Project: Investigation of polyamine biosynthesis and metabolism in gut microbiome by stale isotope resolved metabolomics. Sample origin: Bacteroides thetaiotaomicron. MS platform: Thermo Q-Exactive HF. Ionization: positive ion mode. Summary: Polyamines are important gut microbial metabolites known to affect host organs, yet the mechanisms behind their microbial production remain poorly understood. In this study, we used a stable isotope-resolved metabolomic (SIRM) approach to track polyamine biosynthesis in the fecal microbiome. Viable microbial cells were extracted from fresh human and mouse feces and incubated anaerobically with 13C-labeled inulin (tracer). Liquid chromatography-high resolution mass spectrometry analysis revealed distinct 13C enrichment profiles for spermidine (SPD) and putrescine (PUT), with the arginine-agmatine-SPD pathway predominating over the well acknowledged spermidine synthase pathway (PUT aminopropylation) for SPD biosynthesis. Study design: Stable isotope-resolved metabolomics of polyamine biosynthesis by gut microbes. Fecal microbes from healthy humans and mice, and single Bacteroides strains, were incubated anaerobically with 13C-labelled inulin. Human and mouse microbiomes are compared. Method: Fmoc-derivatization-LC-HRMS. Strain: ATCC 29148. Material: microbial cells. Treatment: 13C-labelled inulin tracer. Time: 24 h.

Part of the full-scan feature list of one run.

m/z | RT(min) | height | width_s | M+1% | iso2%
171.035 | 16.96 | 6.7e6 | 33 | 6 | -
235.993 | 16.96 | 2.0e6 | 20 | - | -
123.955 | 16.96 | 1.4e6 | 24 | - | -
127.045 | 16.96 | 1.3e6 | 20 | - | -
263.988 | 16.96 | 1.0e6 | 22 | - | -
201.082 | 16.96 | 1.0e6 | 30 | - | -
189.082 | 16.96 | 9.0e5 | 21 | - | -
183.000 | 16.96 | 7.8e5 | 16 | - | -
182.902 | 16.97 | 5.0e6 | 27 | - | -
259.933 | 16.98 | 1.2e6 | 19 | - | -
118.984 | 16.99 | 7.9e6 | 24 | - | -
127.989 | 16.99 | 5.4e6 | 5 | - | -
89.466 | 16.99 | 3.7e6 | 10 | - | -
127.490 | 16.99 | 1.0e6 | 26 | - | -
113.964 | 17.00 | 5.8e6 | 6 | - | -
255.937 | 17.00 | 3.5e6 | 18 | - | -
173.030 | 17.00 | 1.5e6 | 24 | - | -
144.037 | 17.00 | 1.3e6 | 26 | - | -
103.956 | 17.00 | 1.3e6 | 30 | - | -
143.033 | 17.00 | 1.1e6 | 19 | - | -
196.962 | 17.00 | 8.3e5 | 24 | - | -
138.998 | 17.01 | 1.2e6 | 3 | - | -
181.903 | 17.01 | 8.7e5 | 20 | - | -
122.019 | 17.02 | 2.1e6 | 7 | - | -
138.034 | 17.03 | 2.2e6 | 33 | - | -
98.471 | 17.03 | 1.9e6 | 28 | - | -
136.995 | 17.03 | 1.1e6 | 21 | - | -
121.966 | 17.03 | 8.9e5 | 73 | - | -
179.990 | 17.03 | 2.6e6 | 42 | - | -
99.014 | 17.03 | 8.3e5 | 3 | - | -
208.506 | 17.03 | 7.7e5 | 13 | - | -
111.021 | 17.04 | 2.1e6 | 8 | - | -
84.960 | 17.05 | 7.0e6 | 3 | - | -
127.989 | 17.06 | 5.1e6 | 4 | - | -
83.038 | 17.06 | 8.3e5 | 14 | - | -
99.014 | 17.06 | 8.0e5 | 3 | - | -
198.001 | 17.07 | 6.6e6 | 68 | - | -
196.998 | 17.07 | 1.9e6 | 25 | 15 | -
132.004 | 17.07 | 1.5e6 | 38 | - | -
116.977 | 17.08 | 1.7e6 | 37 | - | -
104.009 | 17.08 | 1.1e6 | 5 | - | -
127.989 | 17.09 | 4.3e6 | 3 | - | -
143.046 | 17.09 | 1.3e6 | 20 | - | -
160.007 | 17.11 | 1.2e6 | 32 | - | -
107.476 | 17.11 | 9.6e5 | 29 | - | -
154.908 | 17.12 | 1.9e6 | 45 | - | -
97.515 | 17.12 | 9.3e5 | 20 | - | -
250.956 | 17.13 | 1.6e6 | 41 | - | -
122.019 | 17.14 | 2.2e6 | 19 | - | -
130.967 | 17.14 | 1.9e6 | 39 | - | -
328.946 | 17.14 | 1.1e6 | 30 | - | -
155.900 | 17.14 | 1.0e6 | 27 | - | -
88.024 | 17.15 | 1.4e6 | 5 | - | -
173.910 | 17.15 | 9.9e5 | 37 | - | -
148.977 | 17.16 | 7.8e5 | 142 | - | -
110.020 | 17.17 | 6.8e6 | 2 | - | -
94.046 | 17.17 | 3.1e6 | 6 | - | -
183.510 | 17.17 | 9.0e5 | 4 | - | -
106.992 | 17.20 | 3.9e6 | 23 | - | -
110.020 | 17.22 | 8.0e6 | 4 | - | -
154.990 | 17.22 | 7.7e6 | 31 | - | -
101.079 | 17.22 | 2.0e6 | 25 | - | -
171.993 | 17.22 | 1.9e6 | 45 | - | -
242.932 | 17.22 | 1.1e6 | 33 | - | -
110.522 | 17.22 | 8.6e5 | 11 | - | -
172.001 | 17.22 | 2.2e6 | 30 | - | -
88.024 | 17.22 | 1.4e6 | 4 | - | -
162.996 | 17.22 | 1.1e6 | 18 | - | -
150.014 | 17.22 | 9.6e5 | 45 | - | -
84.960 | 17.23 | 4.6e6 | 5 | - | -
118.984 | 17.23 | 4.6e6 | 5 | - | -
111.039 | 17.24 | 4.2e6 | 7 | - | -
143.046 | 17.24 | 8.1e5 | 10 | - | -
89.507 | 17.27 | 1.3e6 | 43 | - | -
131.974 | 17.28 | 1.6e6 | 50 | - | -
128.951 | 17.32 | 9.1e5 | 74 | - | -
111.969 | 17.33 | 8.3e5 | 43 | - | -
84.960 | 17.34 | 4.2e6 | 8 | - | -
97.515 | 17.34 | 1.4e6 | 33 | - | -
110.020 | 17.37 | 6.8e6 | 8 | - | -
102.034 | 17.37 | 5.0e6 | 4 | - | -
111.039 | 17.37 | 4.3e6 | 2 | - | -
82.538 | 17.37 | 4.2e6 | 20 | - | -
182.985 | 17.38 | 3.4e6 | 39 | - | -
247.943 | 17.38 | 3.1e6 | 47 | - | -
106.993 | 17.38 | 2.4e6 | 4 | - | -
94.046 | 17.38 | 1.9e6 | 13 | - | -
141.959 | 17.40 | 3.0e6 | 69 | - | -
88.024 | 17.40 | 1.1e6 | 4 | - | -
84.960 | 17.41 | 4.0e6 | 11 | - | -
158.961 | 17.41 | 2.3e6 | 177 | - | -
122.019 | 17.41 | 1.7e6 | 31 | - | -
99.014 | 17.41 | 1.4e6 | 39 | - | -
145.035 | 17.42 | 4.5e6 | 17 | - | -
89.466 | 17.42 | 1.7e6 | 10 | - | -
110.020 | 17.45 | 5.4e6 | 12 | - | -
159.969 | 17.47 | 1.2e6 | 76 | - | -
162.998 | 17.54 | 9.9e5 | 13 | - | -
207.985 | 17.55 | 2.1e6 | 183 | 7 | -
143.045 | 17.55 | 1.0e6 | 12 | 15 | -
88.024 | 17.57 | 1.1e6 | 16 | - | -
338.342 | 17.57 | 9.7e5 | 2 | - | -
84.960 | 17.58 | 3.3e6 | 2 | - | -
97.008 | 17.59 | 2.3e6 | 23 | - | -
162.998 | 17.60 | 9.9e5 | 144 | - | -
110.021 | 17.61 | 3.6e6 | 4 | - | -
139.982 | 17.62 | 1.5e6 | 156 | - | -
82.538 | 17.63 | 3.0e6 | 15 | - | -
118.984 | 17.63 | 2.1e6 | 12 | - | -
84.960 | 17.64 | 3.2e6 | 4 | - | -
97.008 | 17.66 | 2.3e6 | 3 | - | -
127.989 | 17.66 | 1.6e6 | 22 | - | -
130.967 | 17.66 | 1.4e6 | 8 | - | -
102.034 | 17.68 | 2.0e6 | 4 | - | -
84.960 | 17.72 | 3.5e6 | 5 | - | -
106.992 | 17.72 | 3.5e6 | 5 | - | -
125.986 | 17.74 | 5.3e6 | 3 | - | -
89.466 | 17.77 | 1.0e6 | 18 | - | -
90.526 | 17.78 | 7.5e6 | 5 | - | -
130.967 | 17.78 | 1.5e6 | 30 | - | -
88.024 | 17.80 | 9.1e5 | 7 | - | -
97.008 | 17.82 | 2.8e6 | 10 | - | -
78.998 | 17.83 | 2.9e6 | 10 | - | -
125.003 | 17.83 | 1.2e6 | 171 | - | -
125.986 | 17.85 | 5.5e6 | 10 | - | -
84.960 | 17.85 | 3.4e6 | 5 | - | -
99.532 | 17.86 | 7.1e6 | 11 | - | -
82.538 | 17.86 | 2.4e6 | 8 | - | -
110.020 | 17.86 | 2.3e6 | 12 | - | -
102.034 | 17.86 | 1.4e6 | 8 | - | -
84.960 | 17.89 | 3.2e6 | 4 | - | -
148.019 | 17.90 | 7.1e6 | 35 | - | -
88.024 | 17.92 | 1.0e6 | 21 | - | -
99.532 | 17.94 | 5.2e6 | 15 | - | -
97.008 | 17.98 | 3.0e6 | 5 | 4 | -
82.538 | 18.00 | 2.1e6 | 3 | - | -
98.512 | 18.01 | 6.6e6 | 9 | - | -
84.960 | 18.01 | 3.4e6 | 4 | - | -
78.998 | 18.01 | 2.9e6 | 10 | - | -
110.020 | 18.10 | 1.2e6 | 19 | - | -
125.986 | 18.11 | 4.2e6 | 2 | - | -
82.538 | 18.11 | 2.0e6 | 10 | - | -
97.008 | 18.12 | 3.0e6 | 7 | - | -
125.986 | 18.15 | 4.1e6 | 5 | - | -
78.998 | 18.15 | 2.8e6 | 7 | - | -
98.512 | 18.16 | 6.2e6 | 6 | - | -
84.960 | 18.16 | 3.5e6 | 14 | - | -
101.080 | 18.17 | 1.6e6 | 8 | - | -
106.992 | 18.25 | 2.4e6 | 9 | - | -
98.512 | 18.26 | 5.4e6 | 4 | - | -
101.079 | 18.26 | 1.7e6 | 9 | - | -
84.960 | 18.31 | 3.4e6 | 7 | - | -
97.008 | 18.31 | 2.9e6 | 2 | - | -
78.998 | 18.32 | 2.9e6 | 7 | - | -
82.538 | 18.33 | 1.8e6 | 12 | - | -
97.008 | 18.35 | 2.8e6 | 4 | - | -
79.019 | 18.36 | 1.0e6 | 10 | - | -
101.080 | 18.37 | 1.5e6 | 2 | - | -
84.960 | 18.40 | 3.1e6 | 4 | - | -
97.008 | 18.42 | 2.8e6 | 6 | - | -
98.513 | 18.47 | 4.9e6 | 5 | - | -
82.538 | 18.47 | 2.0e6 | 6 | - | -
78.998 | 18.48 | 2.7e6 | 9 | - | -
84.960 | 18.51 | 3.4e6 | 5 | - | -
90.526 | 18.53 | 4.3e6 | 4 | - | -
82.538 | 18.53 | 1.9e6 | 6 | - | -
79.019 | 18.53 | 1.2e6 | 14 | - | -
148.019 | 18.54 | 5.8e6 | 18 | - | -
78.998 | 18.55 | 2.7e6 | 6 | - | -
113.964 | 18.59 | 4.0e6 | 13 | - | -
84.960 | 18.59 | 3.4e6 | 4 | - | -
90.526 | 18.60 | 4.9e6 | 4 | - | -
98.513 | 18.60 | 4.8e6 | 8 | - | -
97.008 | 18.60 | 2.6e6 | 7 | - | -
78.998 | 18.66 | 2.6e6 | 6 | - | -
84.960 | 18.71 | 3.3e6 | 10 | - | -
148.019 | 18.72 | 5.9e6 | 5 | - | -
90.526 | 18.72 | 5.2e6 | 8 | - | -
125.986 | 18.72 | 4.7e6 | 16 | - | -
98.512 | 18.73 | 4.3e6 | 4 | - | -
101.079 | 18.73 | 1.7e6 | 10 | 3 | -
101.080 | 18.74 | 1.6e6 | 4 | - | -
98.512 | 18.77 | 4.0e6 | 3 | - | -
125.986 | 18.79 | 4.0e6 | 4 | - | -
97.008 | 18.80 | 3.0e6 | 11 | - | -
99.532 | 18.81 | 4.4e6 | 6 | - | -
113.964 | 18.82 | 3.5e6 | 6 | - | -
97.008 | 18.82 | 3.0e6 | 2 | - | -
78.998 | 18.82 | 2.9e6 | 10 | - | -
148.019 | 18.83 | 5.6e6 | 4 | - | -
90.526 | 18.88 | 5.1e6 | 7 | - | -
113.964 | 18.89 | 3.2e6 | 5 | - | -
99.532 | 18.92 | 5.0e6 | 5 | - | -
148.019 | 18.93 | 6.1e6 | 5 | - | -
125.986 | 18.94 | 4.5e6 | 8 | - | -
82.538 | 18.94 | 2.4e6 | 50 | - | -
79.018 | 18.94 | 1.2e6 | 19 | - | -
78.998 | 18.96 | 2.6e6 | 8 | - | -
78.998 | 19.01 | 2.6e6 | 3 | - | -
88.024 | 19.01 | 1.0e6 | 52 | - | -
90.526 | 19.03 | 5.4e6 | 7 | - | -
125.986 | 19.03 | 4.2e6 | 4 | - | -
79.018 | 19.05 | 1.3e6 | 20 | - | -
98.512 | 19.08 | 3.5e6 | 2 | - | -
78.998 | 19.09 | 2.3e6 | 4 | - | -
84.960 | 19.11 | 3.1e6 | 4 | - | -
99.532 | 19.12 | 6.0e6 | 6 | - | -
98.512 | 19.12 | 3.6e6 | 11 | - | -
90.526 | 19.12 | 7.1e6 | 12 | - | -
148.019 | 19.12 | 6.3e6 | 16 | - | -
125.986 | 19.12 | 4.4e6 | 5 | - | -
102.034 | 19.12 | 1.0e6 | 9 | - | -
111.039 | 19.12 | 8.0e5 | 19 | - | -
113.964 | 19.17 | 3.2e6 | 9 | - | -
97.008 | 19.17 | 3.1e6 | 18 | - | -
101.080 | 19.27 | 1.4e6 | 3 | - | -
125.986 | 19.28 | 4.1e6 | 9 | - | -
118.087 | 19.28 | 2.1e6 | 116 | - | -
118.984 | 19.28 | 9.7e5 | 108 | - | -
98.513 | 19.29 | 3.2e6 | 6 | - | -
84.960 | 19.29 | 3.1e6 | 9 | - | -
78.998 | 19.29 | 2.5e6 | 10 | - | -
99.532 | 19.30 | 5.2e6 | 21 | - | -
121.065 | 19.30 | 1.1e6 | 22 | - | -
113.964 | 19.32 | 2.9e6 | 7 | - | -
101.080 | 19.36 | 1.3e6 | 3 | - | -
98.513 | 19.37 | 3.1e6 | 8 | - | -
101.080 | 19.39 | 1.6e6 | 5 | - | -
148.019 | 19.42 | 5.9e6 | 4 | - | -
125.986 | 19.44 | 4.1e6 | 4 | - | -
78.998 | 19.45 | 2.6e6 | 9 | - | -
82.538 | 19.47 | 2.1e6 | 6 | - | -
97.008 | 19.48 | 2.8e6 | 4 | - | -
98.512 | 19.50 | 3.1e6 | 6 | - | -
79.018 | 19.50 | 1.3e6 | 14 | - | -
125.986 | 19.54 | 4.4e6 | 4 | - | -
121.065 | 19.54 | 1.0e6 | 23 | - | -
90.526 | 19.55 | 6.1e6 | 6 | - | -
148.019 | 19.55 | 6.0e6 | 15 | - | -
99.532 | 19.55 | 4.8e6 | 6 | - | -
82.538 | 19.55 | 2.1e6 | 8 | - | -
101.079 | 19.55 | 1.7e6 | 7 | - | -
78.998 | 19.57 | 2.3e6 | 2 | - | -
125.986 | 19.58 | 4.1e6 | 8 | - | -
97.008 | 19.58 | 3.0e6 | 9 | - | -
113.964 | 19.58 | 2.8e6 | 9 | - | -
101.079 | 19.62 | 1.5e6 | 3 | - | -
98.512 | 19.63 | 2.8e6 | 9 | - | -
113.964 | 19.65 | 2.3e6 | 2 | - | -
97.008 | 19.69 | 2.2e6 | 3 | - | -
84.960 | 19.70 | 3.2e6 | 13 | - | -
113.964 | 19.70 | 2.6e6 | 9 | - | -
78.998 | 19.71 | 2.5e6 | 4 | - | -
125.986 | 19.72 | 4.2e6 | 2 | - | -
97.008 | 19.72 | 2.7e6 | 7 | - | -
79.018 | 19.74 | 1.1e6 | 20 | - | -
84.960 | 19.76 | 3.2e6 | 6 | - | -
148.019 | 19.79 | 5.2e6 | 14 | - | -
127.989 | 19.79 | 7.7e5 | 20 | - | -
82.538 | 19.82 | 2.1e6 | 12 | - | -
130.159 | 19.82 | 1.6e6 | 3 | - | -
113.964 | 19.83 | 2.5e6 | 11 | - | -
97.008 | 19.83 | 2.5e6 | 5 | 3 | -
84.960 | 19.85 | 3.2e6 | 4 | - | -
106.992 | 19.85 | 2.2e6 | 13 | - | -
97.008 | 19.91 | 2.7e6 | 5 | - | -
90.526 | 19.92 | 5.0e6 | 6 | - | -
125.986 | 19.92 | 4.1e6 | 13 | - | -
98.512 | 19.92 | 3.0e6 | 5 | - | -
82.538 | 19.92 | 2.1e6 | 7 | - | -
118.087 | 19.92 | 1.9e6 | 17 | - | -
84.960 | 19.93 | 3.1e6 | 2 | - | -
